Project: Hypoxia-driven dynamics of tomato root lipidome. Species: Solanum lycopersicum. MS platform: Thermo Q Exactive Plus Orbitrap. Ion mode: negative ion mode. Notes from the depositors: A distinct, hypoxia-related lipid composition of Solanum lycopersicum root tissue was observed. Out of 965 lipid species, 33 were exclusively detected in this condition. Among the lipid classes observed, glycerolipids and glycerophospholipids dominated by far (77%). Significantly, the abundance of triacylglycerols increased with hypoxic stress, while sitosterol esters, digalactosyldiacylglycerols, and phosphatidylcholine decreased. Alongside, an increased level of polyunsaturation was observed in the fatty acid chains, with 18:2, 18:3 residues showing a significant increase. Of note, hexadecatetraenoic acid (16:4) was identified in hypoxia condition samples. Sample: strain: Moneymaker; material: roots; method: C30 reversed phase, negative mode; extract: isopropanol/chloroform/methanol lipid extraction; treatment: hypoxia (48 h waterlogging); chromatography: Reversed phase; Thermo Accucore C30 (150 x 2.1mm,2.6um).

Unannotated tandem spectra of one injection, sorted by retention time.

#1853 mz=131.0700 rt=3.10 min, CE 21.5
peak_mz           RelativeIntensity
63.028            47
85.064            138
87.044            310
98.938            69
99.924            481
113.022           67
113.925           999
131.070           268

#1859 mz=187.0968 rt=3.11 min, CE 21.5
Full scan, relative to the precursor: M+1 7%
peak_mz           RelativeIntensity
70.916            58
87.100            9
97.929            14
99.924            28
113.925           29
115.919           18
116.927           14
125.096           422
126.099           24
141.127           15
142.897           16
142.927           11
143.107           16
143.898           23
158.892           33
159.893           50
169.087           13
187.097           999

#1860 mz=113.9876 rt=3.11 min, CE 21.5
peak_mz           RelativeIntensity
66.903            47
68.994            999
69.998            895
97.930            517
113.988           185

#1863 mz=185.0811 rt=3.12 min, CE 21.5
peak_mz           RelativeIntensity
99.924            113
117.928           87
123.080           111
125.096           273
138.890           80
139.889           150
140.866           74
140.899           223
141.091           999
141.904           87
156.894           435
185.081           738

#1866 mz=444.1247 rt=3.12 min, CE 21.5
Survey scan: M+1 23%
peak_mz           RelativeIntensity
68.959            26
90.936            25
92.118            25
99.924            650
100.932           138
115.919           303
144.922           410
199.851           24
399.127           999
400.134           48

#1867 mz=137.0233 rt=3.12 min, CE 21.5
peak_mz           RelativeIntensity
93.033            756
137.023           999

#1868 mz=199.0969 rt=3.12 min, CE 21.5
peak_mz           RelativeIntensity
96.925            249
99.924            349
103.891           147
110.942           695
116.039           136
152.914           255
155.107           715
155.893           175
156.894           603
199.097           999

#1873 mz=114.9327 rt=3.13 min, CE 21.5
peak_mz           RelativeIntensity
68.994            113
97.930            88
99.924            931
114.933           999

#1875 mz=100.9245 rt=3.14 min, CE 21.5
peak_mz           RelativeIntensity
99.924            355
100.898           7
100.925           356
100.932           999
100.964           8

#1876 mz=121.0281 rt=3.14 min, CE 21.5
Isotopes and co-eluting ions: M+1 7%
peak_mz           RelativeIntensity
94.028            23
121.028           999

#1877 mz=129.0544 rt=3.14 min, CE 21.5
peak_mz           RelativeIntensity
84.937            237
85.028            418
99.924            999
101.023           255
129.054           555

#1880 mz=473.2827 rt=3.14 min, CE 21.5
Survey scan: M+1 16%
peak_mz           RelativeIntensity
52.588            57
69.387            113
69.391            45
97.266            13
201.074           10
238.052           8
473.282           999

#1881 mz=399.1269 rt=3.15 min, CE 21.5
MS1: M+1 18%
peak_mz           RelativeIntensity
100.933           12
115.919           21
381.115           24
399.127           999

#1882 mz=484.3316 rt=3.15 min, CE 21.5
peak_mz           RelativeIntensity
94.978            27
196.038           68
287.286           999
288.293           157
393.031           30
484.331           795

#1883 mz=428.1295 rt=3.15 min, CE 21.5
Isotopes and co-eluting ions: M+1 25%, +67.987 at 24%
peak_mz           RelativeIntensity
99.924            96
115.919           290
116.927           205
181.207           33
187.937           36
214.156           32
221.897           31
382.124           69
384.141           74
398.120           59
399.124           89
402.150           999
403.952           43
428.129           719

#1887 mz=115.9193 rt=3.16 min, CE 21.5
peak_mz           RelativeIntensity
70.934            16
99.924            112
115.919           999

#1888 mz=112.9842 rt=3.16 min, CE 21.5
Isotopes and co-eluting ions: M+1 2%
peak_mz           RelativeIntensity
68.994            999
112.984           95

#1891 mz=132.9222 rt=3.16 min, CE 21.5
peak_mz           RelativeIntensity
100.932           87
115.919           999
116.919           46
132.922           208

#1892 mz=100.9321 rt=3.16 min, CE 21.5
peak_mz           RelativeIntensity
69.076            91
100.932           999

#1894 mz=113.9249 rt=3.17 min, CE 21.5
peak_mz           RelativeIntensity
57.018            9
64.024            8
68.994            235
69.998            221
97.930            120
113.925           999

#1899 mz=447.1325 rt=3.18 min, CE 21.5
peak_mz           RelativeIntensity
69.996            540
70.104            45
90.932            291
100.925           78
101.922           72
102.932           91
105.058           47
117.918           56
166.106           61
225.007           206
241.063           201
290.054           54
297.187           65
383.127           185
387.109           285
389.127           960
401.127           999
402.131           257
447.132           169

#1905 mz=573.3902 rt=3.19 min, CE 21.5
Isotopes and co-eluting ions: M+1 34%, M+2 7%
peak_mz           RelativeIntensity
57.042            58
288.293           313
513.369           999

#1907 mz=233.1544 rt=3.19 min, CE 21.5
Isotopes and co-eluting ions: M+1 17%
peak_mz           RelativeIntensity
71.012            7
78.044            6
83.049            14
159.066           8
188.941           17
220.943           8
233.154           999

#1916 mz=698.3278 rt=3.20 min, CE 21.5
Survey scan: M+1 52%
peak_mz           RelativeIntensity
69.267            75
69.271            175
399.127           999

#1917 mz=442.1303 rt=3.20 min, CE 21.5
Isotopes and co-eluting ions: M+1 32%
peak_mz           RelativeIntensity
97.930            607
98.938            168
113.925           315
115.919           72
142.928           442
144.922           86
263.905           66
292.839           56
329.974           62
382.089           89
397.133           999
397.179           105

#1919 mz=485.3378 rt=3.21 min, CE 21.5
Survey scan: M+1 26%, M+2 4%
peak_mz           RelativeIntensity
53.928            50
196.037           75
214.048           31
288.293           999
485.338           882

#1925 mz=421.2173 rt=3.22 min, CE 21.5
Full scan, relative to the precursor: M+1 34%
peak_mz           RelativeIntensity
70.937            68
104.955           15
160.072           11
185.878           11
301.161           24
322.112           13
329.409           14
421.217           999

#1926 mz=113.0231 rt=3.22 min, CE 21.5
peak_mz           RelativeIntensity
68.994            999

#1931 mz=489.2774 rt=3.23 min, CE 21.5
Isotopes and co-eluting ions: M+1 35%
peak_mz           RelativeIntensity
193.927           22
283.110           999
283.142           29
489.271           120

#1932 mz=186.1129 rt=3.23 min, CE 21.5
peak_mz           RelativeIntensity
56.937            36
69.031            332
69.036            526
99.924            50
125.096           741
126.102           34
139.888           57
141.904           58
142.897           80
158.135           29
158.892           120
186.113           999

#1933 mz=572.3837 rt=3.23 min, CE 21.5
peak_mz           RelativeIntensity
56.930            52
57.089            24
78.961            24
129.107           29
146.104           28
224.069           30
287.286           289
288.293           109
461.898           38
512.363           999
513.368           266

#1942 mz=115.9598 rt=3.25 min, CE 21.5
peak_mz           RelativeIntensity
70.539            98
99.924            999
115.960           58

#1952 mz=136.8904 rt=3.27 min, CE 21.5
peak_mz           RelativeIntensity
70.407            72
93.033            68
136.890           999

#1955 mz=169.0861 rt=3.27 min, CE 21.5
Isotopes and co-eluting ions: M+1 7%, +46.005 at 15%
peak_mz           RelativeIntensity
71.012            27
71.049            34
83.049            29
97.064            39
125.060           61
125.096           999
134.893           32
169.086           316

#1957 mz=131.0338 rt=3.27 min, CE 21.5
peak_mz           RelativeIntensity
85.064            108
87.044            384
98.938            55
99.924            417
113.023           46
113.925           999
124.870           43
131.034           122

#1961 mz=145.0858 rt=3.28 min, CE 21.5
peak_mz           RelativeIntensity
70.082            111
83.049            24
99.924            75
100.932           691
101.060           34
101.932           76
115.919           999
116.919           111
116.927           37

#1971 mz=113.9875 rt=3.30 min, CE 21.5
peak_mz           RelativeIntensity
68.994            999
69.998            887
97.930            470
113.987           174

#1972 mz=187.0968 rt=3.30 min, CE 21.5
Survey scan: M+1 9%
peak_mz           RelativeIntensity
59.012            14
71.894            9
99.924            21
108.924           9
113.925           27
115.919           17
116.927           15
125.096           423
126.099           28
141.127           16
142.897           23
143.106           14
143.898           28
158.892           37
159.893           47
169.086           15
187.097           999

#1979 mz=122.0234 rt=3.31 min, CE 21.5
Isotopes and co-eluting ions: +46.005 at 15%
peak_mz           RelativeIntensity
54.914            66
55.084            65
63.068            62
66.008            68
71.020            185
71.024            192
94.028            207
95.012            75
104.961           71
122.023           999

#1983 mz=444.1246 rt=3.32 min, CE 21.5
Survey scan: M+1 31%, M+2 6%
peak_mz           RelativeIntensity
99.924            590
100.932           161
115.919           337
144.922           392
399.127           999
400.134           49
